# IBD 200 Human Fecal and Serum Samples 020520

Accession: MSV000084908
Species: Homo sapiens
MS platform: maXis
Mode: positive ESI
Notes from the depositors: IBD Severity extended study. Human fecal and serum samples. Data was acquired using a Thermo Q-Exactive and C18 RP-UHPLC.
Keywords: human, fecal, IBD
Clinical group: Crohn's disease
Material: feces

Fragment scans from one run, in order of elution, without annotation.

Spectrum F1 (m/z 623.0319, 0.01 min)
393.969 <16>,
413.976 <11>,
415.973 <11>,
455.987 <15>,
475.992 <19>,
477.990 <35>,
540.006 <85>,
541.008 <10>,
558.017 <27>,
623.032 <100>

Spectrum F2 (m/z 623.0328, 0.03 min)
393.969 <14>,
413.974 <11>,
415.972 <11>,
455.984 <16>,
475.993 <18>,
477.989 <33>,
540.005 <91>,
541.008 <10>,
558.015 <27>,
623.032 <100>

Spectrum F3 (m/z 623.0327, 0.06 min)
393.970 <16>,
413.973 <9>,
415.970 <10>,
455.986 <12>,
475.990 <12>,
477.987 <30>,
540.005 <82>,
541.008 <9>,
558.016 <30>,
623.032 <100>

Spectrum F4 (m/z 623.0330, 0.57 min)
393.969 <18>,
413.977 <12>,
415.973 <10>,
455.987 <18>,
475.994 <17>,
477.988 <33>,
540.005 <93>,
541.008 <10>,
558.018 <33>,
623.031 <100>

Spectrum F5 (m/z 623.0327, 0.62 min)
331.951 <11>,
393.969 <18>,
413.978 <13>,
415.973 <17>,
455.985 <14>,
475.993 <19>,
477.989 <33>,
540.006 <86>,
558.016 <27>,
623.031 <100>

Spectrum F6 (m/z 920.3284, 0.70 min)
226.092 <6>,
248.074 <28>,
470.151 <21>,
470.654 <10>,
473.161 <100>,
474.163 <19>,
582.696 <26>,
583.199 <13>,
583.702 <6>,
695.747 <4>

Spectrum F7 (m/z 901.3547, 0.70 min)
152.055 <15>,
226.092 <100>,
227.095 <17>,
248.074 <3>,
451.177 <20>

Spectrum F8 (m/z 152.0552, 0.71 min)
80.024 <13>,
82.039 <9>,
93.007 <5>,
107.034 <9>,
110.034 <38>,
128.045 <3>,
134.046 <2>,
135.028 <100>,
136.030 <8>,
152.055 <3>

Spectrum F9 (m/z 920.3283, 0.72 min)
226.092 <5>,
248.074 <26>,
470.154 <17>,
470.654 <8>,
473.161 <100>,
474.164 <15>,
475.167 <3>,
582.696 <26>,
583.197 <16>,
583.698 <3>

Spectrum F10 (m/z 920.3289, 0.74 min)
226.091 <8>,
248.074 <37>,
249.076 <5>,
470.154 <12>,
470.657 <3>,
473.160 <100>,
474.162 <15>,
582.692 <12>,
583.195 <11>

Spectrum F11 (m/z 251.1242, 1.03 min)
73.027 <7>,
94.037 <6>,
96.070 <4>,
110.033 <14>,
119.034 <17>,
137.044 <100>

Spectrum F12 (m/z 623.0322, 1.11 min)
331.954 <10>,
393.971 <14>,
415.973 <10>,
455.985 <12>,
475.994 <13>,
477.989 <28>,
540.005 <87>,
541.005 <9>,
558.015 <30>,
623.032 <100>

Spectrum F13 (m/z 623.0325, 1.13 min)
393.970 <18>,
413.978 <10>,
415.974 <9>,
455.985 <14>,
475.996 <19>,
477.989 <35>,
540.006 <91>,
541.008 <11>,
558.017 <30>,
623.033 <100>

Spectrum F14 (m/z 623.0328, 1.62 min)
393.968 <13>,
413.975 <10>,
415.972 <11>,
455.989 <11>,
475.992 <14>,
477.989 <32>,
540.006 <84>,
541.008 <10>,
558.017 <30>,
623.031 <100>

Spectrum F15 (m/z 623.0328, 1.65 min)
393.970 <16>,
413.976 <11>,
415.975 <9>,
455.984 <16>,
475.991 <16>,
477.987 <34>,
540.007 <92>,
541.007 <10>,
558.017 <32>,
623.031 <100>

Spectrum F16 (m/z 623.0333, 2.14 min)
393.969 <15>,
413.977 <13>,
415.971 <13>,
455.989 <13>,
475.994 <15>,
477.990 <32>,
540.005 <87>,
541.008 <10>,
558.016 <33>,
623.031 <100>

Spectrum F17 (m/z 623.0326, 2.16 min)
393.971 <14>,
413.977 <12>,
415.973 <9>,
455.985 <19>,
475.997 <14>,
477.989 <29>,
540.006 <90>,
541.010 <7>,
558.015 <24>,
623.031 <100>

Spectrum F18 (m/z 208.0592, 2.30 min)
89.037 <18>,
106.063 <6>,
107.048 <8>,
116.048 <32>,
120.043 <9>,
134.057 <10>,
144.043 <100>,
145.047 <9>,
148.038 <22>,
162.054 <44>

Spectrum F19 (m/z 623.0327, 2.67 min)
393.970 <17>,
413.978 <10>,
415.972 <10>,
455.984 <14>,
475.993 <16>,
477.989 <36>,
540.005 <77>,
541.005 <10>,
558.017 <26>,
623.032 <100>

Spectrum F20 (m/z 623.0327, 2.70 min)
393.972 <15>,
413.975 <9>,
415.970 <11>,
455.985 <12>,
475.991 <14>,
477.986 <28>,
540.005 <85>,
541.008 <9>,
558.016 <26>,
623.032 <100>

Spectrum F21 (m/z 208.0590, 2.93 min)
89.037 <20>,
92.049 <13>,
106.063 <10>,
107.046 <11>,
116.048 <100>,
117.053 <7>,
134.058 <28>,
144.042 <58>,
148.036 <6>,
162.053 <42>

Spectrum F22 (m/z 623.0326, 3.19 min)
331.953 <11>,
393.971 <14>,
413.976 <12>,
415.973 <15>,
455.984 <17>,
475.994 <18>,
477.989 <33>,
540.007 <99>,
558.017 <29>,
623.031 <100>

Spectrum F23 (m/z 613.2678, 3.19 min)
161.061 <5>,
417.169 <10>,
610.253 <3>,
611.248 <32>,
613.267 <100>

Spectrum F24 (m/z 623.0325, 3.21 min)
393.969 <16>,
413.978 <12>,
415.971 <11>,
455.988 <13>,
475.994 <13>,
477.989 <32>,
540.005 <91>,
541.012 <7>,
558.017 <33>,
623.031 <100>

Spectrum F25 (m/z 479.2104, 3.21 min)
182.993 <4>,
191.063 <4>,
201.114 <5>,
331.133 <11>,
332.144 <4>,
405.168 <22>,
406.189 <4>,
477.231 <100>,
479.206 <46>

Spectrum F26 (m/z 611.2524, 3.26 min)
137.058 <6>,
139.038 <7>,
141.053 <8>,
249.126 <7>,
316.159 <6>,
390.084 <6>,
417.170 <11>,
435.184 <6>,
593.237 <12>,
611.252 <100>

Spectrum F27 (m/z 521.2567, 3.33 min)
123.042 <6>,
155.075 <6>,
280.111 <7>,
307.065 <6>,
490.162 <5>,
507.164 <6>,
521.256 <100>

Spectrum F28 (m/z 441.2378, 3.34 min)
155.053 <9>,
164.068 <16>,
165.077 <100>,
166.081 <8>,
189.087 <9>,
216.101 <11>,
231.139 <8>,
249.154 <9>,
427.217 <8>,
441.239 <21>

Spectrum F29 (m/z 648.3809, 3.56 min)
86.095 <23>,
99.038 <22>,
125.059 <30>,
133.085 <99>,
141.053 <37>,
155.068 <100>,
207.060 <25>,
332.168 <21>,
338.146 <22>,
405.050 <23>

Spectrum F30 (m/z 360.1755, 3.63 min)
123.045 <19>,
145.019 <14>,
207.104 <14>,
268.966 <13>,
331.170 <13>,
340.161 <17>,
360.173 <100>

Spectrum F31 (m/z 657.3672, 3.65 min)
294.076 <1>,
479.237 <1>,
638.254 <1>,
654.345 <2>,
657.369 <100>

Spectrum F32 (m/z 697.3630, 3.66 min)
118.088 <6>,
156.073 <7>,
299.181 <5>,
334.125 <5>,
697.359 <100>

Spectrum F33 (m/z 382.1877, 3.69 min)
123.042 <8>,
155.068 <7>,
247.142 <17>,
314.099 <8>,
331.173 <9>,
347.172 <8>,
357.664 <8>,
380.109 <8>,
380.168 <10>,
382.185 <100>

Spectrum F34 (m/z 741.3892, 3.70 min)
131.067 <2>,
340.150 <2>,
739.279 <2>,
741.389 <100>

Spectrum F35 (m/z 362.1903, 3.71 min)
120.078 <6>,
133.083 <12>,
188.138 <6>,
257.082 <6>,
359.687 <6>,
362.191 <100>

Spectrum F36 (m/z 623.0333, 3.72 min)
393.971 <14>,
413.978 <10>,
415.974 <11>,
455.990 <13>,
475.993 <22>,
477.990 <26>,
540.005 <88>,
541.008 <10>,
558.019 <29>,
623.032 <100>

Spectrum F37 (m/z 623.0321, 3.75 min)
331.952 <11>,
393.969 <11>,
413.974 <10>,
455.987 <15>,
475.993 <15>,
477.990 <31>,
540.004 <83>,
541.015 <11>,
558.016 <27>,
623.032 <100>

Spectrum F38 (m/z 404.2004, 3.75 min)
133.084 <4>,
221.132 <4>,
249.110 <5>,
369.131 <5>,
371.130 <4>,
379.679 <4>,
401.196 <5>,
402.162 <4>,
404.200 <100>

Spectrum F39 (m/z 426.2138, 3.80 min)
99.043 <3>,
111.045 <4>,
165.076 <4>,
166.083 <3>,
249.145 <3>,
305.154 <3>,
423.204 <4>,
423.705 <6>,
424.175 <3>,
426.213 <100>

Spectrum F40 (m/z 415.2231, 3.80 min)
99.042 <12>,
276.155 <11>,
343.172 <13>,
347.168 <11>,
391.193 <11>,
393.210 <8>,
395.195 <11>,
412.210 <44>,
413.216 <100>,
415.224 <10>

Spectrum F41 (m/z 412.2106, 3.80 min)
85.027 <6>,
137.058 <33>,
151.073 <10>,
180.097 <6>,
191.106 <9>,
206.117 <25>,
276.158 <30>,
342.167 <65>,
343.173 <15>,
412.210 <100>

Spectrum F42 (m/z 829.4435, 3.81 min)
133.084 <2>,
141.053 <3>,
155.068 <7>,
159.062 <4>,
173.080 <3>,
191.089 <3>,
209.076 <3>,
826.376 <2>,
827.337 <2>,
829.441 <100>

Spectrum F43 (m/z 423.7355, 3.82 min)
165.077 <100>,
166.092 <89>,
167.091 <54>,
177.110 <58>,
206.168 <55>,
305.155 <93>,
364.238 <69>,
421.209 <61>,
422.126 <86>,
422.210 <83>

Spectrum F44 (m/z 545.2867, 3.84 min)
133.085 <8>,
136.078 <7>,
179.067 <7>,
217.090 <6>,
229.151 <6>,
327.114 <9>,
529.301 <21>,
542.781 <8>,
543.286 <9>,
545.287 <100>

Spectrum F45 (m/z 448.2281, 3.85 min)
87.043 <3>,
133.083 <4>,
323.128 <3>,
394.205 <3>,
432.163 <3>,
445.212 <3>,
445.752 <5>,
446.229 <4>,
448.227 <100>

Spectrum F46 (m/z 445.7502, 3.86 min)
161.095 <35>,
175.091 <34>,
208.095 <30>,
228.034 <29>,
243.179 <29>,
278.143 <39>,
318.153 <30>,
430.095 <29>,
434.176 <30>,
443.251 <100>

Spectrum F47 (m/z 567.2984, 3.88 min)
89.059 <7>,
133.084 <5>,
155.066 <4>,
339.174 <9>,
564.286 <6>,
564.790 <12>,
565.133 <4>,
565.203 <4>,
565.245 <4>,
567.298 <100>

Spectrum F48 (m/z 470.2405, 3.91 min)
246.120 <8>,
385.035 <8>,
391.070 <8>,
403.058 <9>,
451.069 <7>,
467.224 <6>,
467.735 <8>,
468.312 <5>,
470.241 <100>

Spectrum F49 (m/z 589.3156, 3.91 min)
133.083 <10>,
289.152 <3>,
387.079 <3>,
586.305 <14>,
586.804 <8>,
587.052 <5>,
587.197 <4>,
587.249 <3>,
587.282 <4>,
589.309 <100>

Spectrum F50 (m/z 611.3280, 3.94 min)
89.059 <6>,
133.086 <8>,
546.673 <4>,
600.334 <5>,
608.199 <3>,
608.319 <19>,
608.812 <4>,
609.243 <6>,
609.321 <8>,
611.323 <100>

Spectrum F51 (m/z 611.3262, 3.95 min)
133.084 <7>,
155.068 <3>,
177.113 <3>,
287.140 <4>,
393.209 <4>,
437.232 <3>,
608.316 <18>,
608.819 <8>,
609.306 <4>,
611.326 <100>

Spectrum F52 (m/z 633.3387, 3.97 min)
89.058 <8>,
133.084 <7>,
155.068 <6>,
213.109 <3>,
353.148 <3>,
437.229 <3>,
630.329 <14>,
630.832 <9>,
631.319 <4>,
633.338 <100>

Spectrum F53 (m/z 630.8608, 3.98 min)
89.059 <83>,
113.057 <31>,
133.084 <100>,
177.113 <62>,
349.186 <25>,
393.205 <24>,
525.283 <28>,
622.849 <25>,
629.235 <24>,
629.280 <25>

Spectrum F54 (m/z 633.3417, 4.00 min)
89.059 <9>,
131.071 <7>,
133.084 <22>,
177.109 <14>,
199.094 <6>,
243.119 <6>,
261.132 <5>,
630.327 <10>,
630.844 <9>,
633.338 <100>

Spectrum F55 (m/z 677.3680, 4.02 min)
133.085 <15>,
195.120 <4>,
261.128 <6>,
285.146 <5>,
305.179 <6>,
327.199 <5>,
674.360 <15>,
674.850 <4>,
675.359 <10>,
677.363 <100>

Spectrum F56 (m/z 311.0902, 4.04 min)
147.041 <11>,
191.087 <10>,
194.069 <9>,
205.061 <16>,
219.076 <13>,
223.074 <100>,
224.075 <16>,
233.058 <13>,
237.089 <10>,
251.068 <31>

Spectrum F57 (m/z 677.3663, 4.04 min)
89.059 <11>,
133.084 <18>,
177.111 <11>,
283.171 <5>,
287.148 <5>,
351.083 <32>,
674.301 <6>,
674.347 <11>,
674.858 <7>,
677.362 <100>

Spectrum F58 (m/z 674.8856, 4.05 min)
89.059 <66>,
131.068 <32>,
133.085 <100>,
177.110 <70>,
261.131 <29>,
283.170 <39>,
345.175 <67>,
351.079 <63>,
361.176 <25>,
437.237 <28>

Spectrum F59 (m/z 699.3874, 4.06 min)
89.059 <5>,
133.083 <5>,
173.082 <4>,
177.107 <7>,
393.212 <4>,
688.379 <5>,
696.367 <11>,
696.877 <7>,
697.365 <8>,
699.377 <100>

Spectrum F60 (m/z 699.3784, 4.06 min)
89.059 <11>,
133.086 <5>,
177.113 <5>,
393.205 <5>,
437.233 <5>,
688.374 <4>,
696.370 <13>,
696.871 <13>,
697.366 <5>,
699.380 <100>

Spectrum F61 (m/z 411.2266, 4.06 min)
146.058 <2>,
163.073 <3>,
164.069 <28>,
165.077 <100>,
166.080 <16>,
167.088 <3>,
246.147 <12>,
396.202 <3>,
411.228 <20>

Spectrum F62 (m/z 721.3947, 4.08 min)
89.061 <8>,
133.083 <26>,
155.070 <18>,
173.078 <14>,
177.112 <12>,
718.392 <11>,
718.888 <13>,
719.305 <10>,
719.383 <10>,
721.389 <100>

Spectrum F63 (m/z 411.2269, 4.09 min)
137.058 <4>,
164.069 <21>,
165.077 <100>,
166.081 <12>,
246.149 <4>,
411.225 <13>

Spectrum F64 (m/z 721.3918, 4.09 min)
89.058 <8>,
133.086 <17>,
155.067 <6>,
175.091 <7>,
177.111 <13>,
710.395 <7>,
718.392 <7>,
718.888 <15>,
719.315 <10>,
721.393 <100>

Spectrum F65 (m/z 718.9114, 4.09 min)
89.060 <19>,
113.059 <22>,
133.085 <100>,
175.099 <18>,
177.112 <72>,
221.135 <22>,
331.171 <20>,
393.210 <27>,
716.295 <22>,
717.299 <26>

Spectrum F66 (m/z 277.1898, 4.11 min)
136.050 <26>,
138.066 <32>,
146.070 <33>,
150.067 <20>,
151.074 <100>,
165.089 <60>,
174.091 <23>,
177.090 <36>,
202.084 <39>,
219.112 <28>

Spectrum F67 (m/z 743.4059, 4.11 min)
89.056 <7>,
133.084 <21>,
155.066 <7>,
177.114 <6>,
180.100 <7>,
221.134 <6>,
393.208 <6>,
598.246 <5>,
740.907 <15>,
743.406 <100>

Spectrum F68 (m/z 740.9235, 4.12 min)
89.059 <65>,
133.084 <92>,
177.112 <80>,
181.089 <44>,
569.321 <38>,
570.197 <45>,
732.915 <100>,
738.299 <67>,
738.808 <41>,
739.309 <38>

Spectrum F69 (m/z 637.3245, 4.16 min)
271.140 <3>,
343.165 <34>,
344.172 <100>,
345.176 <14>,
468.250 <3>,
469.256 <26>,
470.264 <7>,
512.241 <16>,
513.244 <8>,
637.323 <44>

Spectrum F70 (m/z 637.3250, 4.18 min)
180.103 <5>,
271.139 <5>,
343.164 <37>,
344.171 <100>,
345.177 <23>,
469.203 <5>,
469.259 <18>,
512.230 <20>,
513.244 <9>,
637.323 <40>

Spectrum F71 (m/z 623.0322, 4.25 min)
331.953 <10>,
393.969 <17>,
413.976 <8>,
455.987 <16>,
475.992 <15>,
477.987 <28>,
540.006 <84>,
541.007 <12>,
558.016 <34>,
623.032 <100>

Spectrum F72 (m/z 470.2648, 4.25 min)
110.070 <14>,
156.077 <10>,
166.085 <14>,
180.101 <10>,
271.144 <6>,
344.176 <8>,
345.180 <100>,
346.182 <15>,
468.305 <7>,
470.265 <42>

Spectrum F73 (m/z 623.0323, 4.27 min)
331.954 <9>,
393.971 <12>,
415.973 <9>,
455.983 <13>,
475.995 <13>,
477.988 <26>,
540.005 <87>,
541.008 <7>,
558.018 <25>,
623.032 <100>

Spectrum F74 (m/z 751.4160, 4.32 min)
168.103 <3>,
180.100 <100>,
181.104 <15>,
293.187 <6>,
303.173 <4>,
305.184 <14>,
306.184 <8>,
351.144 <3>,
447.235 <48>,
448.237 <11>

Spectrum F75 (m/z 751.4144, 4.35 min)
168.101 <4>,
180.100 <100>,
181.099 <16>,
293.184 <15>,
305.184 <16>,
306.185 <6>,
320.132 <6>,
447.233 <47>,
448.242 <8>,
751.413 <10>

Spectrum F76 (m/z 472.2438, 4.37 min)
91.054 <3>,
108.044 <4>,
124.076 <8>,
163.041 <2>,
168.065 <7>,
180.100 <100>,
181.103 <9>,
267.118 <3>,
303.170 <15>,
347.159 <16>

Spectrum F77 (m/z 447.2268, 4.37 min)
83.010 <4>,
100.077 <4>,
128.069 <13>,
161.133 <4>,
187.058 <8>,
273.219 <9>,
428.315 <7>,
430.330 <100>,
431.335 <24>,
432.334 <5>

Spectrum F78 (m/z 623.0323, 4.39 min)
393.971 <16>,
415.974 <14>,
455.987 <21>,
468.250 <44>,
475.994 <22>,
477.986 <37>,
540.006 <100>,
558.016 <31>,
593.335 <25>,
623.032 <96>

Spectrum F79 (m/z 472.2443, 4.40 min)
108.079 <7>,
150.088 <4>,
168.066 <7>,
168.102 <18>,
169.108 <3>,
180.101 <100>,
181.103 <14>,
293.185 <4>,
303.168 <10>,
347.158 <14>

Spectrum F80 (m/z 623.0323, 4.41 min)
393.968 <18>,
413.975 <14>,
455.988 <15>,
468.251 <34>,
475.992 <23>,
477.988 <40>,
540.006 <92>,
558.014 <28>,
593.335 <24>,
623.032 <100>

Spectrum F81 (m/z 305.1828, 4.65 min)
83.084 <9>,
108.079 <7>,
109.087 <7>,
119.085 <4>,
122.095 <100>,
123.099 <5>,
126.088 <5>,
164.107 <10>,
182.116 <54>,
247.177 <6>

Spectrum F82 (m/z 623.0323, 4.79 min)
89.059 <18>,
133.085 <13>,
393.968 <16>,
415.969 <10>,
455.988 <17>,
475.994 <17>,
477.990 <38>,
540.005 <95>,
558.016 <33>,
623.033 <100>

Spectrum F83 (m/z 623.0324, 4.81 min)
393.969 <9>,
413.973 <9>,
415.972 <9>,
455.988 <16>,
475.994 <14>,
477.987 <34>,
540.006 <81>,
541.007 <10>,
558.014 <27>,
623.031 <100>

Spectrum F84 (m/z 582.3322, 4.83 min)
89.059 <52>,
102.066 <39>,
124.079 <37>,
133.084 <100>,
144.075 <37>,
146.092 <30>,
166.088 <27>,
177.111 <42>,
188.102 <20>,
221.138 <16>

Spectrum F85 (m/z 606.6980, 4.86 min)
80.053 <23>,
89.059 <57>,
102.066 <41>,
124.078 <43>,
133.084 <100>,
144.075 <29>,
146.092 <26>,
155.098 <25>,
166.087 <21>,
177.109 <48>

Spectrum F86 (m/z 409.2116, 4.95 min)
148.074 <20>,
149.081 <41>,
150.054 <21>,
151.074 <28>,
162.053 <15>,
163.060 <48>,
164.069 <85>,
177.077 <47>,
260.165 <17>,
409.210 <100>

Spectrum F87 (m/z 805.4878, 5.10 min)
148.109 <12>,
180.100 <35>,
181.100 <9>,
209.128 <31>,
305.183 <40>,
388.216 <13>,
501.302 <13>,
502.308 <9>,
513.307 <100>,
514.309 <15>

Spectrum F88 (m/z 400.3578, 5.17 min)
81.068 <5>,
147.112 <5>,
164.070 <5>,
180.103 <5>,
398.337 <55>,
400.355 <100>

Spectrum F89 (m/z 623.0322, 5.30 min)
393.968 <13>,
413.977 <9>,
415.970 <8>,
455.989 <12>,
475.993 <16>,
477.989 <38>,
540.006 <76>,
541.008 <11>,
558.018 <25>,
623.031 <100>

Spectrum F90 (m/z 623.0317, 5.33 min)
393.969 <13>,
413.976 <10>,
415.974 <12>,
455.986 <16>,
475.993 <16>,
477.990 <40>,
540.006 <88>,
541.007 <10>,
558.016 <25>,
623.030 <100>

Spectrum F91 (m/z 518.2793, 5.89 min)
123.041 <9>,
395.228 <32>,
396.231 <9>,
413.235 <100>,
414.235 <20>,
431.246 <82>,
432.247 <31>,
449.257 <48>,
450.256 <13>,
467.270 <28>

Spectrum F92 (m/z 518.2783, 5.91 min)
137.055 <10>,
395.226 <22>,
396.233 <19>,
413.234 <66>,
414.233 <16>,
431.244 <100>,
432.253 <27>,
449.257 <43>,
450.260 <13>,
467.268 <12>

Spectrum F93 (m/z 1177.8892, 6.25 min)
357.278 <74>,
358.281 <19>,
375.288 <37>,
376.292 <10>,
393.299 <6>,
767.582 <10>,
768.585 <5>,
785.594 <100>,
786.597 <53>,
787.601 <15>

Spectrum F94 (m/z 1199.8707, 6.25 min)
415.281 <69>,
416.284 <16>,
417.287 <2>,
433.291 <4>,
807.576 <100>,
808.579 <51>,
809.583 <15>,
810.585 <3>

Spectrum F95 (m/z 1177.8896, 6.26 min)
357.278 <83>,
358.281 <20>,
375.289 <41>,
376.292 <11>,
393.299 <7>,
767.583 <11>,
768.587 <5>,
785.594 <100>,
786.597 <50>,
787.600 <13>

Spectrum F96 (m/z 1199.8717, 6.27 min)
415.281 <72>,
416.285 <19>,
417.288 <3>,
433.290 <4>,
807.576 <100>,
808.579 <49>,
809.582 <14>,
810.587 <2>

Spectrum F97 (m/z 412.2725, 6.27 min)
135.115 <4>,
195.137 <5>,
215.179 <6>,
221.153 <6>,
243.211 <6>,
247.166 <5>,
321.258 <5>,
339.265 <5>,
357.278 <100>,
358.281 <22>

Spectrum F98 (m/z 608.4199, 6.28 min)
357.278 <100>,
358.282 <22>,
359.282 <5>,
403.265 <6>,
412.273 <9>,
412.775 <7>,
431.246 <10>,
449.256 <7>,
599.915 <4>,
608.417 <11>

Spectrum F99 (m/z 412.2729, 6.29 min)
135.115 <6>,
163.146 <6>,
195.136 <6>,
215.176 <7>,
221.151 <6>,
261.184 <8>,
339.269 <8>,
357.278 <100>,
358.283 <22>,
359.283 <5>

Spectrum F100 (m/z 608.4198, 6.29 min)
339.271 <5>,
357.278 <100>,
358.281 <27>,
403.766 <6>,
412.274 <8>,
412.771 <8>,
431.248 <9>,
432.245 <5>,
449.256 <8>,
608.413 <11>

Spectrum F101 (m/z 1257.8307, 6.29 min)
473.240 <100>,
474.241 <21>,
475.238 <29>,
476.242 <8>,
829.564 <4>,
865.537 <31>,
866.537 <16>,
867.534 <20>,
868.535 <5>

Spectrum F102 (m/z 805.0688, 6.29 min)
415.281 <100>,
416.285 <23>,
417.287 <2>,
433.291 <7>,
608.420 <6>,
608.919 <4>,
609.423 <2>

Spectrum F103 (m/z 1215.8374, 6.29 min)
431.256 <4>,
433.259 <2>,
694.591 <3>,
823.541 <100>,
824.542 <49>,
825.546 <21>,
829.566 <12>,
830.555 <7>

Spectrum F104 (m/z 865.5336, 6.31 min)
137.055 <3>,
437.266 <6>,
471.225 <6>,
473.240 <100>,
473.323 <4>,
474.247 <16>,
475.236 <32>,
476.237 <4>,
823.549 <3>,
825.538 <3>

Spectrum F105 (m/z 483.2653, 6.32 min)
123.041 <12>,
163.069 <6>,
428.204 <5>,
435.244 <7>,
437.264 <100>,
438.266 <39>,
439.277 <8>,
445.211 <5>,
446.219 <4>

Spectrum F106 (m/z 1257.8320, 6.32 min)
471.229 <5>,
472.219 <5>,
473.241 <100>,
474.241 <36>,
475.243 <24>,
863.524 <5>,
865.538 <39>,
866.548 <25>,
867.541 <24>,
868.541 <9>

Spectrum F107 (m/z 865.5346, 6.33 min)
80.949 <6>,
437.260 <4>,
470.281 <4>,
471.224 <4>,
473.241 <100>,
474.242 <17>,
475.237 <31>,
476.233 <7>,
517.223 <4>,
863.450 <4>

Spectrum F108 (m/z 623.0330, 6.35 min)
393.970 <15>,
413.976 <12>,
415.974 <14>,
455.990 <14>,
475.996 <15>,
477.989 <47>,
540.005 <99>,
541.006 <10>,
558.017 <33>,
623.033 <100>

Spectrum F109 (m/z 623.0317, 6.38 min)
331.950 <8>,
393.970 <17>,
415.973 <8>,
455.987 <19>,
475.990 <19>,
477.989 <33>,
540.006 <93>,
541.009 <9>,
558.017 <37>,
623.033 <100>

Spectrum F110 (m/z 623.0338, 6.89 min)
393.966 <13>,
413.975 <11>,
415.973 <10>,
455.987 <15>,
475.993 <14>,
477.989 <24>,
540.003 <79>,
541.013 <8>,
558.014 <20>,
623.032 <100>

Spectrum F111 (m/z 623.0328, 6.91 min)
393.971 <15>,
413.975 <11>,
415.967 <8>,
455.986 <16>,
475.993 <16>,
477.989 <40>,
540.004 <85>,
541.005 <10>,
558.016 <24>,
623.031 <100>

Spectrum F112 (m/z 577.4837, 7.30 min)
109.100 <18>,
121.100 <18>,
135.114 <22>,
149.131 <28>,
195.135 <25>,
201.183 <23>,
323.272 <31>,
341.283 <30>,
359.294 <100>,
360.298 <32>

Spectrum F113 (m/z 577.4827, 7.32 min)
135.114 <23>,
149.130 <39>,
163.146 <32>,
177.162 <15>,
195.136 <29>,
201.180 <18>,
323.272 <49>,
341.281 <23>,
359.293 <100>,
360.296 <33>

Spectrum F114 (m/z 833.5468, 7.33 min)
80.948 <18>,
179.105 <5>,
193.089 <7>,
455.314 <16>,
456.324 <7>,
457.244 <100>,
457.328 <56>,
458.247 <20>,
459.241 <27>,
460.247 <9>

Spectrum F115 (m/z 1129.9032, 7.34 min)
341.285 <4>,
359.292 <100>,
360.297 <26>,
361.305 <5>,
717.574 <4>,
735.575 <3>,
736.599 <4>,
753.606 <10>,
754.620 <3>,
755.617 <3>

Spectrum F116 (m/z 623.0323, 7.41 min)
351.958 <8>,
393.971 <16>,
415.969 <8>,
455.984 <13>,
475.993 <17>,
477.989 <27>,
540.008 <80>,
541.012 <13>,
558.015 <26>,
623.032 <100>

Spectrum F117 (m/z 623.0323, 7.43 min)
331.953 <8>,
393.969 <14>,
415.969 <13>,
455.984 <20>,
475.995 <20>,
477.989 <36>,
540.006 <95>,
541.008 <8>,
558.018 <24>,
623.035 <100>

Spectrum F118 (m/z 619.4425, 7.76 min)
331.951 <9>,
393.968 <22>,
415.970 <13>,
455.986 <17>,
475.992 <16>,
477.989 <24>,
540.006 <100>,
541.030 <9>,
558.018 <37>,
619.437 <23>
